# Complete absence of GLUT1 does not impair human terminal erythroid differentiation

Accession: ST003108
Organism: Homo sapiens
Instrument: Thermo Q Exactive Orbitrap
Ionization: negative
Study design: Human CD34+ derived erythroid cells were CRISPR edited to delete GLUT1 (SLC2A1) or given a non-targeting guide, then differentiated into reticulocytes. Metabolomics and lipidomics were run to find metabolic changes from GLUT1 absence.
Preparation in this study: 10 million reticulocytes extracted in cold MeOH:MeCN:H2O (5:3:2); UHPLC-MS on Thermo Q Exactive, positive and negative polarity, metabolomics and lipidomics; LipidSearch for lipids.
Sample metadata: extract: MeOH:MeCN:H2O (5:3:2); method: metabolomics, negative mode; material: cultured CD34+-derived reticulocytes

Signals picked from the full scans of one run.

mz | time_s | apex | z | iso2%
136.9214 | 62 | 2.2e3 | - | -
308.9154 | 62 | 2.1e3 | - | -
165.0739 | 62 | 2.0e3 | - | -
154.9950 | 62 | 1.8e3 | - | -
82.0282 | 62 | 1.5e3 | - | -
164.8943 | 62 | 6.0e3 | - | -
166.9353 | 62 | 5.6e3 | - | -
200.9231 | 62 | 3.2e3 | - | -
256.9590 | 62 | 3.0e3 | - | -
334.8121 | 62 | 2.4e3 | - | -
116.9194 | 62 | 2.3e3 | - | -
135.9195 | 62 | 2.1e3 | - | -
232.0586 | 62 | 2.1e3 | - | -
95.9841 | 62 | 2.0e3 | - | -
117.9272 | 63 | 2.0e4 | - | -
162.9668 | 63 | 1.2e4 | - | -
326.8514 | 63 | 4.2e3 | - | -
236.9177 | 63 | 3.9e3 | - | -
199.0062 | 63 | 2.9e3 | - | -
114.9886 | 63 | 2.2e3 | - | -
210.9174 | 63 | 2.2e3 | - | -
382.8179 | 63 | 2.1e3 | - | -
198.9702 | 63 | 2.1e3 | - | -
236.8871 | 63 | 1.7e3 | - | -
184.9492 | 63 | 1.7e3 | - | -
254.9971 | 63 | 1.7e3 | - | -
91.0283 | 63 | 1.5e3 | - | -
214.8656 | 63 | 1.5e3 | - | -
88.0024 | 63 | 1.5e3 | - | -
360.8150 | 63 | 1.4e3 | - | -
152.9380 | 63 | 3.6e3 | - | -
214.9480 | 63 | 2.9e3 | - | -
408.8539 | 63 | 2.0e3 | - | -
137.0343 | 63 | 1.8e3 | - | -
671.0993 | 63 | 1.6e3 | - | -
224.0316 | 63 | 1.4e3 | - | -
296.8942 | 63 | 1.4e3 | - | -
302.8901 | 64 | 4.4e3 | - | -
326.9088 | 64 | 2.0e3 | - | -
358.8573 | 64 | 2.0e3 | - | -
204.9125 | 65 | 1.0e4 | - | -
260.8795 | 65 | 7.1e3 | - | -
276.8534 | 65 | 3.0e3 | - | -
176.9349 | 65 | 2.3e3 | - | -
126.9036 | 65 | 2.1e3 | - | -
264.8690 | 65 | 1.7e3 | - | -
74.9892 | 65 | 1.6e3 | - | -
342.8252 | 65 | 3.4e3 | - | -
260.8486 | 65 | 2.7e3 | - | -
228.9637 | 65 | 2.5e3 | - | -
384.8103 | 65 | 1.4e3 | - | -
131.0335 | 66 | 2.3e3 | - | -
189.1123 | 66 | 1.7e3 | - | -
262.8645 | 66 | 1.7e3 | - | -
220.9129 | 66 | 1.6e3 | - | -
141.0697 | 66 | 1.6e3 | - | -
101.0592 | 67 | 6.9e3 | - | -
74.9920 | 67 | 2.2e3 | - | -
96.9748 | 67 | 1.9e3 | - | -
522.0828 | 67 | 1.8e3 | - | -
159.9380 | 67 | 1.8e3 | - | -
175.9584 | 67 | 1.8e3 | - | -
127.0386 | 67 | 1.6e3 | - | -
731.1768 | 67 | 1.6e3 | - | -
240.9161 | 67 | 1.3e3 | - | -
216.0171 | 67 | 2.3e3 | - | -
276.8224 | 67 | 1.9e3 | - | -
254.8744 | 67 | 1.7e3 | - | -
108.0199 | 67 | 1.7e3 | - | -
125.0230 | 67 | 1.5e3 | - | -
146.9599 | 68 | 1.9e4 | - | -
118.9293 | 68 | 6.9e3 | - | -
210.9621 | 68 | 1.6e3 | - | -
162.9388 | 68 | 1.6e3 | - | -
85.0027 | 68 | 1.5e3 | - | -
163.0389 | 68 | 1.4e3 | - | -
117.9272 | 68 | 2.4e4 | 1 | -
118.9254 | 68 | 4.7e3 | - | -
134.9713 | 68 | 3.1e3 | - | -
730.1781 | 68 | 3.1e3 | - | -
111.0073 | 68 | 3.0e3 | - | -
178.9020 | 68 | 1.8e3 | - | -
250.1444 | 68 | 1.6e3 | - | -
216.0541 | 68 | 1.6e3 | - | -
78.9173 | 69 | 7.5e3 | - | -
72.0075 | 69 | 3.3e3 | - | -
527.9700 | 69 | 2.1e3 | - | -
145.0494 | 69 | 1.6e3 | - | -
266.8842 | 69 | 1.6e3 | - | -
346.8331 | 69 | 1.6e3 | - | -
299.0439 | 69 | 1.4e3 | - | -
80.9152 | 69 | 7.8e3 | - | -
655.1590 | 69 | 3.7e3 | - | -
240.0636 | 69 | 2.5e3 | - | -
172.9279 | 69 | 2.2e3 | - | -
222.8848 | 69 | 2.1e3 | - | -
304.9642 | 69 | 2.1e3 | - | -
99.0184 | 69 | 2.0e3 | - | -
377.0035 | 69 | 1.9e3 | - | -
125.0342 | 69 | 1.9e3 | - | -
72.9915 | 69 | 1.6e3 | - | -
334.8122 | 69 | 1.5e3 | - | -
254.0668 | 69 | 1.4e3 | - | -
184.9458 | 69 | 1.4e3 | - | -
164.9624 | 69 | 1.4e3 | - | -
150.0079 | 69 | 1.3e3 | - | -
164.0705 | 70 | 1.7e4 | - | -
244.9054 | 70 | 7.6e3 | - | -
167.0366 | 70 | 5.0e3 | - | -
132.9801 | 70 | 3.1e3 | - | -
178.9716 | 70 | 2.0e3 | - | -
134.9717 | 70 | 4.2e3 | - | -
310.8776 | 70 | 3.3e3 | - | -
180.9510 | 70 | 2.4e3 | - | -
351.2027 | 70 | 1.4e3 | - | -
286.9161 | 71 | 3.6e3 | - | -
803.1965 | 71 | 1.8e3 | - | -
239.8709 | 71 | 1.8e3 | - | -
318.8381 | 71 | 1.7e3 | - | -
261.0878 | 71 | 5.4e3 | 1 | -
90.0082 | 71 | 2.1e3 | - | -
171.0264 | 71 | 1.7e3 | - | -
186.0632 | 71 | 1.6e3 | - | -
167.0190 | 71 | 1.5e3 | - | -
306.8977 | 71 | 1.3e3 | - | -
154.8832 | 72 | 2.0e3 | - | -
113.0342 | 72 | 1.5e3 | - | -
893.1559 | 72 | 1.4e3 | - | -
178.9481 | 72 | 1.3e3 | - | -
154.9950 | 72 | 1.3e3 | - | -
141.0180 | 72 | 1.5e3 | - | -
123.0549 | 72 | 1.4e3 | - | -
222.9550 | 73 | 1.6e3 | - | -
308.9154 | 73 | 1.4e3 | - | -
132.9447 | 73 | 2.5e3 | - | -
667.1412 | 73 | 2.0e3 | - | -
445.0843 | 73 | 1.8e3 | - | -
224.0317 | 73 | 1.8e3 | - | -
146.9955 | 74 | 2.0e3 | - | -
135.9196 | 74 | 1.6e3 | - | -
84.9891 | 75 | 2.5e4 | - | -
307.1120 | 75 | 3.6e3 | - | -
125.0594 | 75 | 2.2e3 | - | -
174.8862 | 76 | 2.3e3 | - | -
284.2674 | 76 | 1.9e3 | - | -
192.9639 | 76 | 1.4e3 | - | -
167.0702 | 76 | 1.4e3 | - | -
125.0957 | 76 | 1.4e3 | - | -
238.9005 | 76 | 1.4e3 | - | -
731.1767 | 76 | 1.8e3 | - | -
318.8640 | 77 | 1.5e3 | - | -
162.9536 | 77 | 1.4e3 | - | -
281.1075 | 77 | 1.8e3 | - | -
145.0314 | 77 | 1.6e3 | - | -
91.0286 | 77 | 1.5e3 | - | -
123.0073 | 78 | 2.2e3 | - | -
236.8870 | 78 | 1.9e3 | - | -
132.9449 | 78 | 3.1e3 | - | -
125.0342 | 78 | 1.7e3 | - | -
641.1264 | 78 | 1.5e3 | - | -
254.8744 | 78 | 1.4e3 | - | -
176.9827 | 79 | 4.3e3 | - | -
227.0920 | 79 | 1.6e3 | - | -
212.9861 | 79 | 1.5e3 | - | -
747.1368 | 79 | 1.5e3 | - | -
173.9564 | 79 | 1.4e3 | - | -
163.0025 | 79 | 1.4e3 | - | -
299.0439 | 79 | 1.3e3 | - | -
178.9330 | 79 | 8.6e3 | - | -
158.8919 | 79 | 5.9e3 | - | -
240.9449 | 79 | 2.3e3 | - | -
172.0222 | 79 | 1.7e3 | - | -
184.9492 | 79 | 1.6e3 | - | -
214.9390 | 79 | 1.6e3 | - | -
186.0632 | 79 | 1.3e3 | - | -
354.9039 | 79 | 1.3e3 | - | -
160.8915 | 80 | 1.1e4 | - | -
234.8717 | 80 | 3.3e3 | - | -
216.0542 | 80 | 1.7e3 | - | -
101.0592 | 80 | 1.3e4 | - | -
387.0971 | 80 | 1.4e3 | - | -
84.9891 | 81 | 3.0e4 | - | -
150.8883 | 81 | 1.5e4 | - | -
118.8983 | 81 | 4.8e3 | - | -
132.9220 | 81 | 4.4e3 | - | -
95.9786 | 81 | 2.9e3 | - | -
254.9970 | 81 | 2.1e3 | - | -
151.8885 | 81 | 2.0e3 | - | -
95.9842 | 81 | 1.7e3 | - | -
228.0297 | 81 | 1.6e3 | - | -
177.8589 | 81 | 1.3e3 | - | -
162.9386 | 81 | 1.3e3 | - | -
597.0988 | 81 | 2.0e3 | - | -
134.9241 | 81 | 1.8e3 | - | -
113.0594 | 81 | 1.6e3 | - | -
96.9205 | 81 | 1.3e3 | - | -
78.9173 | 82 | 6.7e3 | - | -
192.9640 | 82 | 1.7e3 | - | -
111.0437 | 82 | 1.7e3 | - | -
231.0213 | 82 | 1.6e3 | - | -
220.9130 | 82 | 1.6e3 | - | -
256.9196 | 82 | 1.3e3 | - | -
156.9982 | 82 | 1.3e3 | - | -
159.8927 | 82 | 9.8e3 | - | -
239.0771 | 82 | 2.2e3 | - | -
92.9998 | 82 | 1.4e3 | - | -
121.0280 | 83 | 3.0e4 | - | -
237.8707 | 83 | 3.3e3 | - | -
132.9437 | 83 | 2.0e3 | - | -
298.0464 | 83 | 1.9e3 | - | -
130.0496 | 83 | 1.9e3 | - | -
182.9222 | 83 | 1.8e3 | - | -
582.1406 | 83 | 1.6e3 | - | -
140.9847 | 83 | 1.5e3 | - | -
300.8410 | 83 | 1.5e3 | - | -
127.0499 | 83 | 1.4e3 | - | -
161.8929 | 83 | 5.9e3 | - | -
178.9020 | 83 | 3.0e3 | - | -
93.0330 | 83 | 2.7e3 | - | -
304.9641 | 83 | 2.3e3 | - | -
156.9421 | 83 | 1.8e3 | - | -
224.0319 | 83 | 1.5e3 | - | -
137.0231 | 84 | 4.7e4 | 1 | -
84.9891 | 84 | 2.8e4 | - | -
92.0238 | 84 | 2.3e3 | - | -
182.9667 | 84 | 2.1e3 | - | -
98.9704 | 84 | 1.6e3 | - | -
165.0182 | 84 | 1.6e3 | - | -
212.9860 | 84 | 1.3e3 | - | -
332.9007 | 84 | 1.3e3 | - | -
508.1218 | 84 | 2.1e3 | - | -
236.8700 | 84 | 2.0e3 | - | -
240.9450 | 84 | 1.8e3 | - | -
87.0436 | 84 | 1.6e3 | - | -
261.0254 | 85 | 1.4e3 | - | -
186.1126 | 85 | 3.4e3 | - | -
118.0396 | 85 | 1.9e3 | - | -
731.1769 | 85 | 1.8e3 | - | -
304.9057 | 86 | 1.7e3 | - | -
135.9196 | 86 | 1.5e3 | - | -
138.8886 | 86 | 1.5e3 | - | -
194.8761 | 86 | 2.7e3 | - | -
122.9661 | 86 | 2.6e3 | - | -
130.0860 | 86 | 1.8e3 | - | -
112.0025 | 86 | 1.3e3 | - | -
449.0431 | 87 | 1.6e3 | - | -
180.9571 | 87 | 1.5e3 | - | -
248.9133 | 87 | 1.3e3 | - | -
144.0734 | 87 | 1.5e3 | - | -
173.9564 | 87 | 1.5e3 | - | -
156.8936 | 88 | 8.7e3 | - | -
239.0771 | 88 | 2.7e3 | - | -
154.0610 | 88 | 2.2e3 | - | -
211.0394 | 88 | 2.0e3 | - | -
351.2027 | 88 | 1.9e3 | - | -
445.0846 | 88 | 1.6e3 | - | -
164.0342 | 88 | 1.5e3 | - | -
150.9612 | 88 | 1.5e3 | - | -
184.9846 | 88 | 1.4e3 | - | -
160.9815 | 88 | 1.3e3 | - | -
162.8923 | 88 | 1.4e4 | - | -
96.9749 | 88 | 2.2e3 | - | -
149.0596 | 88 | 1.6e3 | - | -
134.9590 | 88 | 1.4e3 | - | -
88.9864 | 88 | 1.3e3 | - | -
656.1597 | 89 | 1.8e3 | - | -
126.9036 | 89 | 1.3e3 | - | -
118.9253 | 89 | 5.3e3 | - | -
143.0337 | 89 | 1.3e3 | - | -
270.9423 | 90 | 2.2e3 | - | -
177.9849 | 90 | 1.6e3 | - | -
108.9003 | 90 | 1.9e3 | - | -
212.9782 | 90 | 1.6e3 | - | -
582.1404 | 90 | 1.4e3 | - | -
387.0972 | 90 | 1.4e3 | - | -
174.9460 | 90 | 1.3e3 | - | -
152.8854 | 91 | 5.6e3 | - | -
747.1365 | 91 | 1.9e3 | - | -
192.0657 | 91 | 1.4e3 | - | -
238.8697 | 91 | 3.3e3 | - | -
178.8873 | 91 | 1.4e3 | - | -
90.9698 | 92 | 4.1e3 | - | -
210.9209 | 92 | 2.3e3 | - | -
162.9589 | 92 | 9.1e3 | - | -
208.0608 | 92 | 5.2e3 | - | -
195.9050 | 92 | 4.1e3 | - | -
242.8725 | 92 | 2.4e3 | - | -
224.9379 | 92 | 1.8e3 | - | -
178.8579 | 92 | 1.5e3 | - | -
261.0876 | 92 | 1.4e3 | - | -
194.9808 | 92 | 1.4e3 | - | -
196.9048 | 93 | 2.3e3 | - | -
196.8682 | 93 | 1.7e3 | - | -
200.9231 | 93 | 1.6e3 | - | -
191.1067 | 93 | 1.6e3 | - | -
184.9492 | 93 | 1.5e3 | - | -
118.9255 | 93 | 4.0e3 | - | -
212.8487 | 93 | 1.6e3 | - | -
96.9760 | 94 | 1.7e3 | - | -
165.0182 | 94 | 1.4e3 | - | -
326.9089 | 94 | 1.3e3 | - | -
136.8903 | 94 | 3.1e4 | - | -
135.8934 | 94 | 1.3e4 | - | -
132.8988 | 94 | 5.6e3 | - | -
132.9803 | 94 | 5.5e3 | - | -
117.0542 | 94 | 4.5e3 | - | -
137.8905 | 94 | 4.0e3 | - | -
228.9313 | 94 | 3.9e3 | - | -
145.0969 | 94 | 2.0e3 | - | -
146.9953 | 94 | 1.8e3 | - | -
145.0494 | 94 | 1.8e3 | - | -
168.9097 | 94 | 1.7e3 | - | -
731.1778 | 94 | 1.7e3 | - | -
192.9105 | 94 | 1.5e3 | - | -
123.0549 | 94 | 1.4e3 | - | -
87.0435 | 94 | 1.3e3 | - | -
74.9921 | 95 | 3.5e3 | - | -
305.0787 | 95 | 2.4e3 | - | -
222.9362 | 95 | 2.0e3 | - | -
144.0734 | 95 | 1.9e3 | - | -
181.0084 | 95 | 1.8e3 | - | -
241.0623 | 95 | 1.6e3 | - | -
140.9848 | 95 | 1.4e3 | - | -
118.9254 | 95 | 4.4e3 | - | -
88.0024 | 95 | 1.4e3 | - | -
99.0436 | 95 | 1.3e3 | - | -
150.8883 | 96 | 8.5e3 | - | -
117.0029 | 96 | 4.4e3 | - | -
152.9379 | 96 | 2.1e3 | - | -
244.9632 | 96 | 1.7e3 | - | -
108.0440 | 96 | 1.5e3 | - | -
241.1805 | 96 | 1.3e3 | - | -
114.9326 | 97 | 1.2e4 | - | -
118.9648 | 97 | 6.6e3 | - | -
256.9265 | 97 | 3.6e3 | - | -
180.9650 | 97 | 2.9e3 | - | -
144.9532 | 97 | 2.1e3 | - | -
463.1134 | 97 | 2.1e3 | - | -
641.1265 | 97 | 1.9e3 | - | -
134.9589 | 97 | 1.7e3 | - | -
284.2674 | 97 | 1.4e3 | - | -
238.9538 | 97 | 1.4e3 | - | -
86.9922 | 97 | 1.4e3 | - | -
242.9109 | 97 | 1.4e3 | - | -
159.0137 | 98 | 6.4e3 | - | -
102.9872 | 98 | 6.1e3 | - | -
236.9708 | 98 | 2.6e3 | - | -
254.9970 | 98 | 2.4e3 | - | -
214.9480 | 98 | 2.2e3 | - | -
150.9089 | 98 | 2.0e3 | - | -
274.9319 | 98 | 1.9e3 | - | -
108.9224 | 98 | 1.7e3 | - | -
228.0297 | 98 | 1.6e3 | - | -
302.9111 | 98 | 1.6e3 | - | -
96.9205 | 98 | 1.5e3 | - | -
188.9708 | 98 | 4.8e4 | - | -
160.9754 | 98 | 2.1e4 | - | -
222.9760 | 98 | 7.4e3 | - | -
217.0022 | 98 | 5.8e3 | - | -
132.9800 | 98 | 5.3e3 | - | -
143.9901 | 98 | 3.9e3 | - | -
222.9550 | 98 | 2.7e3 | - | -
175.9583 | 98 | 2.6e3 | - | -
216.0540 | 98 | 2.5e3 | - | -
156.0654 | 98 | 2.4e3 | - | -
211.0394 | 98 | 2.2e3 | - | -
671.0992 | 98 | 2.1e3 | - | -
125.0342 | 98 | 2.1e3 | - | -
209.9606 | 98 | 1.8e3 | - | -
108.9005 | 98 | 1.8e3 | - | -
123.0073 | 98 | 1.8e3 | - | -
250.1446 | 98 | 1.8e3 | - | -
228.2045 | 98 | 1.7e3 | - | -
212.9860 | 98 | 1.7e3 | - | -
200.8888 | 98 | 1.6e3 | - | -
316.9267 | 98 | 1.6e3 | - | -
278.8455 | 98 | 1.6e3 | - | -
234.9806 | 98 | 1.5e3 | - | -
85.0027 | 99 | 1.4e3 | - | -
68.0126 | 99 | 5.9e3 | - | -
176.9693 | 99 | 2.6e3 | - | -
145.0313 | 99 | 2.4e3 | - | -
667.1408 | 99 | 1.9e3 | - | -
141.0180 | 99 | 1.6e3 | - | -
164.9618 | 99 | 1.6e3 | - | -
146.9599 | 100 | 2.4e4 | - | -
202.9866 | 100 | 1.6e4 | - | -
146.9221 | 100 | 1.4e4 | - | -
174.9907 | 100 | 1.1e4 | - | -
167.0361 | 100 | 3.9e3 | - | -
89.9241 | 100 | 3.6e3 | - | -
178.9481 | 100 | 2.8e3 | - | -
198.9702 | 100 | 2.3e3 | - | -
210.9577 | 100 | 2.3e3 | - | -
173.9970 | 100 | 2.0e3 | - | -
184.9024 | 100 | 1.4e3 | - | -
121.9141 | 100 | 1.4e3 | - | -
128.9791 | 100 | 1.4e3 | - | -
134.0234 | 100 | 1.4e3 | - | -
144.9980 | 100 | 1.9e4 | - | -
